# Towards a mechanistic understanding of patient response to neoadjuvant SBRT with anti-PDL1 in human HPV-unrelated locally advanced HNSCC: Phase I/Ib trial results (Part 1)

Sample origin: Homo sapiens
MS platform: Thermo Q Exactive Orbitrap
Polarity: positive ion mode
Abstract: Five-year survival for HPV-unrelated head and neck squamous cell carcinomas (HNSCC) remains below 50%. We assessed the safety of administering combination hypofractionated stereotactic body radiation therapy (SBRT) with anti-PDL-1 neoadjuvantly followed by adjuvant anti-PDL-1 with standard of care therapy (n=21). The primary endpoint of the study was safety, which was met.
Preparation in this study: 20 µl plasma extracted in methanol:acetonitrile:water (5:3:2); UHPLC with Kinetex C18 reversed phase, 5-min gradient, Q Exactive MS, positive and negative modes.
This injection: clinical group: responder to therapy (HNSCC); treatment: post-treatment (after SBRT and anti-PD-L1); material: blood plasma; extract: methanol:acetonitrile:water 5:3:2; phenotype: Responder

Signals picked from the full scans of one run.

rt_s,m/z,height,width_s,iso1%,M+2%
101,712.752,6.3e4,5,-,-
101,536.164,5.0e4,12,-,-
101,332.206,4.5e4,7,-,-
101,612.163,3.8e4,8,-,-
101,263.149,2.9e4,11,-,-
101,253.216,2.8e4,22,-,-
101,69.034,2.7e4,3,-,-
101,356.384,1.4e5,6,-,-
101,135.102,1.1e5,7,-,-
101,759.696,6.9e4,5,-,-
101,391.108,5.5e4,10,-,-
101,447.117,4.8e4,8,-,-
101,667.175,3.7e4,14,-,-
101,138.066,3.4e4,2,-,-
101,199.133,3.3e4,3,-,-
101,188.128,2.6e4,2,-,-
102,539.867,1.1e5,3,-,-
102,117.091,9.6e4,5,-,-
102,232.154,9.2e4,3,-,-
102,347.378,8.5e4,6,-,-
102,152.128,6.1e4,4,-,-
102,522.840,5.6e4,2,-,-
102,376.878,3.8e4,3,-,-
102,120.066,3.6e4,7,-,-
102,150.091,2.7e4,2,-,-
102,148.112,2.6e5,1,-,-
102,243.099,2.0e5,2,-,-
102,359.903,2.0e5,5,-,-
102,115.076,7.7e4,32,-,-
102,376.897,4.6e4,3,-,-
102,113.024,3.0e4,2,-,-
102,359.028,3.5e4,6,-,-
102,207.033,3.0e4,4,-,-
103,233.055,3.8e5,2,-,-
103,318.959,3.6e5,2,9,-
103,674.833,3.4e5,2,21,-
103,673.813,2.6e5,2,-,-
103,674.808,2.2e5,4,-,-
103,646.800,1.6e5,2,-,-
103,283.263,1.1e5,67,-,-
103,606.329,1.1e5,2,-,-
103,388.405,1.1e5,3,-,-
103,401.994,1.1e5,2,-,-
103,126.092,7.4e4,3,-,-
103,689.806,6.5e4,4,-,-
103,403.853,6.2e4,2,-,-
103,169.122,6.0e4,65,-,-
103,155.800,5.5e4,2,-,-
103,571.757,4.5e4,1,-,-
103,140.034,4.3e4,9,-,-
103,85.040,4.0e4,45,-,-
103,241.180,3.4e4,4,-,-
103,297.082,3.7e5,50,-,-
103,633.751,2.6e5,4,-,-
103,237.087,1.6e5,2,-,-
103,83.050,1.1e5,2,-,-
103,641.737,1.1e5,3,-,-
103,276.180,9.9e4,1,-,-
103,687.865,9.7e4,4,-,-
103,225.060,9.6e4,67,-,-
103,368.393,9.6e4,5,-,-
103,444.857,8.6e4,2,-,-
103,390.111,8.1e4,33,-,-
103,634.251,7.9e4,4,-,-
103,116.053,7.4e4,3,-,-
103,95.061,7.4e4,5,-,-
103,940.632,7.2e4,3,-,-
103,281.051,6.9e4,5,-,-
103,137.096,6.7e4,4,-,-
103,520.139,6.0e4,6,-,-
103,360.404,5.8e4,5,-,-
103,195.138,5.8e4,8,-,-
103,654.731,5.7e4,4,-,-
103,150.055,5.4e4,6,-,-
103,317.951,5.3e4,2,-,-
103,631.366,5.1e4,3,-,-
103,150.128,5.0e4,3,-,-
103,268.978,4.4e4,9,-,-
103,539.145,4.3e4,8,-,-
103,147.065,3.3e5,2,-,-
103,202.086,3.3e5,1,24,-
103,118.065,3.2e5,1,-,-
103,144.081,3.1e5,1,-,-
103,375.878,3.0e5,4,-,-
103,132.081,2.9e5,1,-,-
103,779.891,2.5e5,1,-,-
103,126.055,2.5e5,14,-,-
103,355.070,2.3e5,8,33,-
103,445.120,2.0e5,11,-,-
103,231.120,2.0e5,1,-,-
103,304.175,1.8e5,11,-,-
103,256.175,1.7e5,2,-,-
103,224.063,1.4e5,67,-,-
103,130.065,1.3e5,1,-,-
103,169.047,1.1e5,1,-,-
103,261.131,1.1e5,1,-,-
103,133.086,1.1e5,3,-,-
103,399.894,1.1e5,1,-,-
103,519.138,9.8e4,9,-,-
103,206.094,9.7e4,1,-,-
